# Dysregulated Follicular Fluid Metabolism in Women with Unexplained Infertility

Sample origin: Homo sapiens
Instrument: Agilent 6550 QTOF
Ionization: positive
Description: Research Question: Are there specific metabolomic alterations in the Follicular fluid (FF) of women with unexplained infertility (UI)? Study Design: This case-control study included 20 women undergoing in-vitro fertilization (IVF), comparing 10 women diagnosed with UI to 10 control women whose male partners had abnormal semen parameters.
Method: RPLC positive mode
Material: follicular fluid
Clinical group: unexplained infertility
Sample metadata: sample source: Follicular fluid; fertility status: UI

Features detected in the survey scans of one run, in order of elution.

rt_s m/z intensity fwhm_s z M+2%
971 584.5942 4.3e3 257 - -
971 509.4999 2.9e3 264 - -
971 618.4513 2.4e3 67 - -
971 678.4709 2.1e3 47 - -
971 828.7013 2.0e3 51 - -
971 961.8929 1.9e3 29 - -
971 974.7973 1.9e3 29 - -
971 992.9487 1.8e3 26 - -
976 700.5681 5.0e3 270 - -
976 128.1054 4.4e3 269 - -
976 466.4049 3.9e3 256 - -
976 116.1064 3.9e3 270 - -
976 512.4123 2.6e3 249 - -
976 717.5323 2.1e3 131 - -
976 660.4679 1.9e3 51 - -
976 822.4629 1.9e3 51 - -
976 976.8119 1.8e3 20 - -
976 560.4591 1.7e3 25 - -
980 556.4386 2.6e3 253 - -
980 628.4942 2.5e3 238 - -
980 604.4360 2.4e3 216 - -
980 329.1559 2.4e3 54 - -
984 596.6034 8.0e3 248 1 -
984 728.5997 7.7e3 247 - -
984 624.6342 6.3e3 238 - -
984 744.6304 3.8e3 30 - -
984 706.4327 2.1e3 72 - -
984 462.2745 1.9e3 38 - -
984 630.5553 1.7e3 25 - -
988 648.3913 3.9e3 263 - -
988 723.5229 2.3e3 196 - -
988 329.2363 1.8e3 47 - -
993 434.2720 1.1e4 284 1 -
993 408.3652 8.8e3 234 1 -
993 452.3912 8.1e3 248 1 -
993 364.3399 7.1e3 63 - -
993 492.3133 6.7e3 284 - -
993 284.2047 6.0e3 263 - -
993 496.4173 5.8e3 268 - -
993 436.3945 5.8e3 261 - -
993 468.2982 4.6e3 29 - -
993 513.3537 4.4e3 17 - -
993 480.4216 4.2e3 254 - -
993 506.3313 4.1e3 275 - -
993 540.4431 4.0e3 275 - -
993 686.5534 3.8e3 266 - -
993 672.5317 3.6e3 255 - -
993 392.3705 3.4e3 238 - -
993 328.2107 3.3e3 60 - -
993 524.4527 3.0e3 248 - -
993 558.2874 2.7e3 260 - -
993 378.3550 2.6e3 227 - -
993 429.3161 2.3e3 195 - -
993 475.2934 2.2e3 21 - -
993 548.3606 2.2e3 69 - -
993 568.4729 2.1e3 77 - -
993 476.3013 1.7e3 31 - -
997 311.2307 1.3e4 291 1 -
997 130.1582 1.1e4 238 - -
997 298.2009 1.1e4 256 1 -
997 297.1939 6.6e3 270 - -
997 575.0936 6.1e3 244 - -
997 327.2041 6.1e3 282 - -
997 550.6242 5.5e3 270 - -
997 251.1259 5.0e3 293 - -
997 420.2565 5.0e3 275 - -
997 450.3549 3.8e3 259 - -
997 540.5336 3.6e3 270 - -
997 504.3366 3.3e3 239 - -
997 512.4997 3.3e3 247 - -
997 478.2986 3.1e3 272 - -
997 472.4332 2.7e3 26 - -
997 230.2462 2.7e3 31 - -
997 165.1263 2.5e3 173 - -
997 209.1188 2.5e3 131 - -
997 309.3242 2.2e3 216 - -
997 179.0709 2.1e3 73 - -
997 646.4497 2.1e3 67 - -
997 518.4007 2.1e3 30 - -
997 474.2849 2.0e3 42 - -
997 560.4093 1.9e3 67 - -
997 292.2105 1.8e3 30 - -
997 354.3341 1.8e3 26 - -
1001 326.3755 8.8e3 30 - -
1001 302.3033 8.6e3 46 - -
1001 246.2409 8.5e3 26 - -
1001 356.2404 7.0e3 35 - -
1001 675.6719 6.1e3 17 1 -
1001 376.1995 5.8e3 232 - -
1001 290.2672 5.0e3 38 - -
1001 311.1835 4.8e3 43 - -
1001 114.0904 4.6e3 149 - -
1001 332.2163 3.7e3 257 - -
1001 303.3039 3.5e3 293 - -
1001 416.3699 3.1e3 270 - -
1001 158.0953 3.0e3 166 - -
1001 381.3813 2.9e3 22 - -
1001 546.4329 2.9e3 85 - -
1001 313.1894 2.9e3 250 - -
1001 448.2972 2.8e3 213 - -
1001 332.2786 2.6e3 39 - -
1001 254.2462 2.6e3 18 - -
1001 330.3345 2.4e3 18 - -
1001 105.0690 2.3e3 47 - -
1001 431.3824 2.2e3 17 - -
1001 315.1847 2.2e3 18 - -
1001 338.2286 2.2e3 85 - -
1001 504.3847 2.1e3 26 - -
1001 330.2079 2.0e3 18 - -
1001 358.2324 1.9e3 38 - -
1001 444.4007 1.9e3 17 - -
1001 340.2419 1.9e3 35 - -
1001 646.3567 1.9e3 21 - -
1001 390.3182 1.9e3 18 - -
1001 316.2092 1.8e3 30 - -
1001 327.2981 1.7e3 26 - -
1005 369.3804 8.1e3 236 1 -
1005 453.2317 5.6e3 25 - -
1005 214.2515 4.6e3 26 - -
1005 355.3660 4.5e3 26 - -
1005 358.3285 4.2e3 31 - -
1005 121.0376 4.1e3 35 - -
1005 242.2827 3.9e3 250 - -
1005 272.2566 3.7e3 35 - -
1005 296.1837 2.9e3 31 - -
1005 280.1607 2.6e3 39 - -
1005 390.2625 2.6e3 26 - -
1005 242.2096 2.3e3 26 - -
1005 218.2101 2.2e3 22 - -
1005 344.2096 2.1e3 40 - -
1005 300.2880 2.1e3 22 - -
1005 124.0765 1.8e3 31 - -
1005 295.1610 1.6e3 22 - -
1010 703.5701 1.3e4 22 1 -
1010 806.5642 1.0e4 22 - -
1010 427.3862 7.4e3 22 - -
1010 340.3909 4.2e3 35 - -
1010 285.2897 2.2e3 22 - -
1010 164.1421 2.0e3 13 - -
1010 554.2811 2.0e3 18 - -
1010 599.3865 1.9e3 17 - -
1010 286.2140 1.5e3 18 - -
1010 370.2922 1.5e3 18 - -
1010 318.2786 1.3e3 17 - -
1014 399.3555 1.3e4 22 1 -
1014 268.2615 1.2e4 22 1 -
1014 546.3505 6.8e3 26 1 -
1014 296.2924 6.7e3 22 - -
1014 485.3551 5.7e3 30 - -
1014 312.3603 5.0e3 30 - -
1014 113.0832 4.6e3 43 - -
1014 324.3240 3.7e3 22 - -
1014 256.2983 3.6e3 26 - -
1014 151.1114 2.9e3 116 - -
1014 118.1221 2.3e3 27 - -
1014 193.0102 2.3e3 45 - -
1014 235.1675 2.2e3 30 - -
1014 342.2611 2.1e3 18 - -
1014 314.2298 2.0e3 29 - -
1014 202.1787 1.9e3 26 - -
1014 570.3498 1.5e3 18 - -
1014 480.3411 1.4e3 18 - -
1014 139.0745 1.1e3 35 - -
1019 129.9930 1.3e4 48 1 -
1019 494.3209 8.2e3 25 1 -
1019 468.3051 7.1e3 21 1 -
1019 191.0134 5.1e3 48 - -
1019 355.2149 4.6e3 31 - -
1019 201.0418 4.6e3 46 - -
1019 568.3357 4.5e3 23 1 -
1019 518.3190 4.5e3 23 1 -
1019 134.9685 4.0e3 54 - -
1019 294.1589 3.8e3 296 - -
1019 132.1013 3.7e3 43 - -
1019 228.2673 2.9e3 29 - -
1019 122.0959 2.7e3 54 - -
1019 188.0341 2.7e3 53 - -
1019 143.9994 2.5e3 42 - -
1019 482.3562 2.0e3 18 - -
1019 482.3202 1.8e3 18 - -
1019 145.1038 1.8e3 37 - -
1019 137.0954 1.3e3 37 - -
1019 125.9855 1.3e3 22 - -
1019 110.0695 1.3e3 30 - -
1019 177.1264 1.1e3 22 - -
1019 160.0971 1.1e3 16 - -
1019 107.0848 1.1e3 28 - -
1019 360.7012 1.0e3 28 - -
1019 117.0696 1.0e3 37 - -
1019 145.0657 8.1e2 37 - -
1019 512.3319 8.1e2 16 - -
1019 141.0652 8.0e2 35 - -
1019 183.0789 7.8e2 24 - -
1023 184.0636 1.3e4 21 - -
1023 162.1117 3.5e3 26 - -
1023 195.0999 3.5e3 301 - -
1023 112.9988 2.9e3 52 - -
1023 123.0799 2.8e3 87 - -
1023 112.8948 2.1e3 16 - -
1023 179.1066 1.9e3 41 - -
1023 177.0534 1.8e3 22 - -
1023 128.1424 1.8e3 25 - -
1023 324.7337 1.4e3 25 - -
1023 167.1057 1.1e3 27 - -
1023 163.0746 9.6e2 45 - -
1023 114.0635 8.8e2 29 - -
1023 139.1190 8.7e2 25 - -
1023 247.1413 8.5e2 22 - -
1023 229.1473 7.4e2 24 - -
1023 434.6319 6.1e2 23 - -
1023 300.8298 6.0e2 24 - -
1023 260.1604 5.4e2 17 - -
1028 236.1478 3.8e3 26 - -
1028 127.0722 2.7e3 51 - -
1028 308.7602 1.7e3 33 - -
1028 333.1022 1.6e3 42 - -
1028 173.0110 1.1e3 37 - -
1028 326.7317 9.6e2 26 - -
1028 217.1035 9.6e2 35 - -
1028 384.6893 8.1e2 29 - -
1028 134.1163 7.6e2 16 - -
1028 141.0898 7.6e2 29 - -
1028 201.1257 7.2e2 13 - -
1028 161.0582 5.3e2 16 - -
1028 134.8860 5.2e2 29 - -
1028 241.1523 5.2e2 21 - -
1028 189.1242 5.0e2 17 - -
1030 152.0564 5.8e3 40 - -
1030 163.1211 3.0e3 35 - -
1030 138.0542 2.1e3 35 - -
1030 310.7581 1.2e3 26 - -
1030 250.8021 1.2e3 30 - -
1030 153.0896 1.0e3 25 - -
1030 125.0694 9.6e2 33 - -
1030 147.1158 9.6e2 20 - -
1030 248.8050 9.4e2 26 - -
1030 181.1212 9.3e2 22 - -
1030 382.6925 9.0e2 28 - -
1030 192.8436 8.9e2 30 - -
1030 137.0641 8.6e2 18 - -
1030 166.0855 8.4e2 23 - -
1030 155.1065 7.8e2 37 - -
1030 364.7214 7.5e2 25 - -
1030 133.0845 7.5e2 18 - -
1030 420.6564 6.8e2 24 - -
1030 133.9709 6.2e2 14 - -
1030 149.9444 5.4e2 38 - -
1030 376.6744 5.1e2 14 - -
1030 358.7043 4.8e2 15 - -
1030 302.7435 4.4e2 13 - -
1030 484.6331 4.1e2 19 - -
1031 194.1168 6.3e3 37 - -
1031 154.0490 1.3e3 33 - -
1031 306.7631 1.1e3 33 - -
1031 125.1054 9.0e2 32 - -
1031 418.6593 8.2e2 24 - -
1031 106.0647 7.9e2 24 - -
1031 210.1117 6.9e2 31 - -
1031 478.6144 6.5e2 19 - -
1031 190.9301 6.5e2 45 - -
1031 370.3515 6.3e2 65 - -
1031 476.6168 6.2e2 17 - -
1031 424.6755 6.1e2 23 - -
1031 131.0486 5.8e2 14 - -
1031 137.1319 5.6e2 23 - -
1031 160.0031 5.2e2 12 - -
1031 233.0775 5.1e2 45 - -
1031 440.6493 5.0e2 18 - -
1031 370.7130 5.0e2 24 - -
1031 542.5885 4.7e2 11 - -
1031 596.5257 4.0e2 15 - -
1036 368.7157 1.1e3 24 - -
1036 190.8467 1.1e3 23 - -
1036 426.6740 7.1e2 26 - -
1036 132.0799 6.9e2 13 - -
1036 252.7987 6.7e2 24 - -
1036 142.9820 6.2e2 56 - -
1036 157.0819 5.3e2 16 - -
1039 144.1009 1.2e4 43 - -
1039 112.0989 1.8e3 28 - -
1039 151.0824 1.2e3 31 - -
1039 222.1117 7.0e2 28 - -
1039 195.1347 6.1e2 6 - -
1039 482.6327 5.5e2 17 - -
1039 196.8633 5.1e2 17 - -
1039 138.9052 4.7e2 12 - -
1039 165.0519 4.4e2 26 - -
1039 372.7334 3.6e2 16 - -
1040 366.7181 1.4e3 29 - -
1040 256.8187 7.8e2 28 - -
1040 128.0680 6.4e2 23 - -
1040 192.9276 4.4e2 17 - -
1040 156.0337 3.8e2 17 - -
1040 654.4869 3.3e2 11 - -
1041 135.0437 1.9e3 56 - -
1041 252.1429 9.0e2 26 - -
1041 185.1263 6.2e2 18 - -
1041 540.5896 5.9e2 14 - -
1041 117.9927 4.1e2 25 - -
1041 102.0543 4.1e2 24 - -
1042 131.9290 1.2e3 83 - -
1042 198.1224 7.3e2 9 - -
1042 254.8219 6.5e2 25 - -
1042 154.1309 6.0e2 25 - -
1042 198.8607 4.6e2 9 - -
1042 171.0545 4.4e2 10 - -
1043 170.1268 7.2e2 9 - -
1043 238.0973 5.4e2 24 - -
1043 106.0857 4.1e2 11 - -
1043 145.9648 3.2e2 13 - -
1045 200.0927 6.3e2 11 - -
1045 208.9835 4.0e2 10 - -
1047 161.0838 6.1e2 17 - -
1047 178.0683 5.3e2 16 - -
1047 172.1150 4.1e2 16 - -
1047 235.0736 3.1e2 12 - -
1047 221.0747 2.8e2 20 - -
1049 161.0557 6.5e2 18 - -
1049 250.9804 4.9e2 25 - -
1049 279.2299 3.2e2 10 - -
1049 211.0874 3.1e2 12 - -
1050 163.0346 2.3e3 44 - -
1050 207.0795 9.8e2 31 - -
1050 139.0346 7.5e2 36 - -
1050 201.0114 6.2e2 11 - -
1050 146.0912 4.6e2 11 - -
1051 147.0220 9.0e2 32 - -
1051 200.0019 8.4e2 4 - -
1051 146.0694 5.9e2 10 - -
1051 434.8544 5.6e2 33 - -
1051 195.1353 5.3e2 128 - -
1051 138.9893 4.7e2 7 - -
1051 165.0344 3.1e2 14 - -
1052 171.1115 3.5e3 19 - -
1052 175.0177 9.4e2 28 - -
1052 259.0565 9.1e2 40 - -
1052 452.8774 6.0e2 27 - -
1052 140.0324 4.7e2 20 - -
1052 114.0155 4.6e2 39 - -
1052 151.0521 3.9e2 17 - -
1052 510.8357 3.1e2 10 - -
1052 204.0059 2.4e2 22 - -
1053 177.0689 6.3e3 39 - -
1053 195.0353 1.4e3 20 - -
1053 131.1169 9.8e2 88 - -
1053 214.9707 8.2e2 38 - -
1053 113.0231 8.1e2 71 - -
1053 191.0839 6.0e2 21 - -
1053 187.0037 3.8e2 27 - -
1053 204.0626 3.5e2 14 - -
1054 197.0044 3.1e3 36 - -
1054 114.9834 1.1e3 69 - -
1054 193.0812 8.4e2 43 - -
1054 280.9094 5.0e2 34 - -
1054 258.0420 5.0e2 37 - -
1054 284.2927 4.1e2 12 - -
1054 326.9144 3.4e2 11 - -
1056 119.0276 5.2e3 39 1 71
1056 209.0750 2.6e3 21 1 -
1056 137.0386 9.0e2 24 - -
1056 136.9943 6.9e2 19 - -
1056 133.0437 5.9e2 27 - -
1056 213.0162 5.5e2 37 - -
1056 164.0393 5.1e2 24 - -
1056 189.0314 4.4e2 16 - -
1056 145.0992 3.5e2 21 - -
1059 129.1014 1.4e4 9 - -
1059 181.0614 2.2e3 38 1 -
1059 112.0986 1.8e3 8 - -
1059 161.0380 1.1e3 34 - -
1059 192.9376 4.8e2 23 - -
1059 362.8576 3.8e2 25 - -
1061 143.9974 1.4e3 13 - -
1061 376.8963 1.3e3 49 - -
1061 101.0178 9.2e2 30 - -
1061 255.0463 8.5e2 33 - -
1061 217.0127 7.2e2 67 - -
1061 241.0472 6.1e2 37 - -
1061 265.2500 2.4e2 13 - -
1062 199.0003 5.5e3 51 - -
1062 158.9725 2.3e3 97 - -
1062 197.0304 1.7e3 37 - -
1062 150.9415 1.3e3 96 - -
1062 221.1119 7.3e2 26 - -
1062 229.0105 6.5e2 44 - -
1062 211.0201 5.9e2 50 - -
1062 144.0643 5.2e2 26 - -
1062 281.2463 3.1e2 18 - -
1063 257.0419 2.4e3 46 - -
1063 162.0515 1.6e3 39 - -
1063 156.9759 4.1e2 37 - -
1063 240.0271 4.0e2 23 - -
1064 141.9583 7.9e2 30 - -
1064 189.9904 6.6e2 106 - -
1064 199.0446 6.4e2 13 - -
1064 227.0754 5.7e2 113 - -
1064 287.0518 5.6e2 58 - -
1064 146.0910 4.9e2 56 - -
1064 239.0303 4.8e2 11 - -
1064 140.0341 4.3e2 46 - -
